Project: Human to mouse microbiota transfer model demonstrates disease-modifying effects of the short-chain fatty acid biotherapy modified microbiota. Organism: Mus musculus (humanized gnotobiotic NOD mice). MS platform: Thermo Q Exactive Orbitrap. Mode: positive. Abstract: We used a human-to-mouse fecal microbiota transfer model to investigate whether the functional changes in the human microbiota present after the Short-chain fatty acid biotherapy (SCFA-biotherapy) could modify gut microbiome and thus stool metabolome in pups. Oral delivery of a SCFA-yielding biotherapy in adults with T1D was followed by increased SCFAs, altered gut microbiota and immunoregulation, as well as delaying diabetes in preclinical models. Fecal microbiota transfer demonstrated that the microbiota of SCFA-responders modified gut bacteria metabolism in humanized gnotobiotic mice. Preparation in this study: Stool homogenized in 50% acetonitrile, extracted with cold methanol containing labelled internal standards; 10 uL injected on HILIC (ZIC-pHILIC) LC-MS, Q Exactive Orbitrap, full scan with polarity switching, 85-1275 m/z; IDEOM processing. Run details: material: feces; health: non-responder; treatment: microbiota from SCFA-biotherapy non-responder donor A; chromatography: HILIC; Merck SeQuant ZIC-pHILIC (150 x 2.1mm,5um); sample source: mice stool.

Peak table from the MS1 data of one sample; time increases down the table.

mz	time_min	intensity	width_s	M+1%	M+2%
186.113	6.47	2.0e6	14	-	-
273.123	6.47	1.6e6	9	-	-
124.076	6.47	1.3e6	60	-	-
495.297	6.47	1.3e6	93	-	-
238.129	6.48	2.6e6	94	-	-
213.124	6.48	2.2e6	81	-	-
271.112	6.48	1.9e6	54	-	-
203.092	6.48	1.5e6	76	-	-
100.083	6.48	1.4e6	20	-	-
281.114	6.48	1.4e6	16	-	-
174.077	6.50	2.8e6	89	-	-
155.082	6.50	1.9e6	96	-	-
338.139	6.50	1.4e6	43	-	-
304.139	6.51	2.1e6	58	-	-
127.050	6.51	1.7e6	50	-	-
323.125	6.51	1.5e6	45	-	-
305.150	6.51	1.4e6	20	-	-
214.108	6.53	4.1e6	102	-	-
165.055	6.54	2.0e6	55	-	-
166.087	6.54	1.9e6	77	-	-
197.093	6.54	1.5e6	81	-	-
254.150	6.54	1.4e6	62	-	-
563.138	6.56	5.7e6	56	26	-
156.066	6.56	2.1e6	81	-	-
266.124	6.56	1.7e6	23	-	-
100.082	6.56	1.7e6	15	-	-
236.113	6.56	1.6e6	53	-	-
278.124	6.56	1.5e6	57	-	-
271.033	6.56	1.2e6	29	-	-
370.149	6.57	3.9e6	61	-	-
309.038	6.57	3.3e6	60	-	-
232.119	6.57	2.2e6	44	-	-
100.085	6.57	1.9e6	8	-	-
186.077	6.59	4.8e6	81	-	-
188.092	6.59	2.8e6	97	-	-
218.103	6.59	2.4e6	82	-	-
237.087	6.59	1.8e6	77	-	-
96.044	6.59	1.4e6	61	-	-
247.129	6.59	1.4e6	80	-	-
294.067	6.60	4.5e6	64	-	-
134.081	6.60	1.5e6	88	-	-
452.154	6.62	1.6e6	44	-	-
186.094	6.62	1.4e6	65	-	-
351.168	6.62	1.2e6	24	-	-
158.082	6.63	4.7e6	81	-	-
225.076	6.63	3.2e6	65	-	-
100.070	6.63	1.3e6	10	-	-
239.103	6.65	1.2e6	74	-	-
274.101	6.66	1.7e6	35	-	-
100.069	6.66	1.5e6	7	-	-
271.051	6.66	1.4e6	53	-	-
151.097	6.68	2.1e6	53	-	-
182.081	6.71	4.3e6	90	-	-
129.055	6.71	2.0e6	86	-	-
100.064	6.71	1.4e6	12	-	-
334.090	6.73	1.5e6	54	-	-
229.118	6.79	2.7e6	86	-	-
199.108	6.79	2.7e6	70	-	-
118.086	6.82	1.3e6	93	-	-
130.159	6.86	1.2e6	86	-	-
218.093	6.88	2.6e6	78	-	-
100.069	6.88	1.2e6	11	-	-
295.080	6.92	1.7e6	50	-	-
215.056	7.00	1.5e6	63	-	-
276.196	7.29	1.6e6	49	-	-
360.138	7.47	3.9e6	13	-	-
410.327	7.50	2.7e6	17	33	-
271.061	7.50	1.3e6	14	-	-
401.208	7.52	3.7e6	16	-	-
144.983	7.52	2.3e6	15	-	-
597.366	7.53	4.7e6	10	38	11
265.155	7.53	1.2e6	15	-	-
239.056	7.53	1.2e6	6	-	-
245.186	7.55	3.2e6	28	-	-
533.329	7.55	1.7e6	10	41	-
524.372	7.55	1.4e6	12	34	-
595.351	7.56	5.6e6	13	44	-
281.092	7.56	5.0e6	15	-	-
603.303	7.56	1.7e6	5	-	-
623.282	7.56	1.3e6	5	-	-
364.188	7.56	1.2e6	8	-	-
520.278	7.56	1.1e6	5	-	-
362.254	7.58	3.6e6	5	-	-
351.155	7.58	2.8e6	11	-	-
621.313	7.58	2.3e6	6	-	-
426.323	7.58	2.3e6	12	-	-
639.324	7.58	2.1e6	7	-	-
428.266	7.58	1.8e6	12	-	-
701.494	7.58	1.6e6	5	-	-
309.206	7.58	1.5e6	11	-	-
293.212	7.58	1.2e6	4	-	-
387.250	7.59	4.4e6	8	-	-
273.085	7.59	3.7e6	5	-	-
355.187	7.59	3.3e6	11	-	-
496.341	7.59	3.2e6	7	-	-
418.206	7.59	2.4e6	9	-	-
434.182	7.59	1.7e6	7	-	-
510.328	7.59	1.4e6	7	-	-
512.205	7.59	1.2e6	5	-	-
219.087	7.61	3.2e6	8	-	-
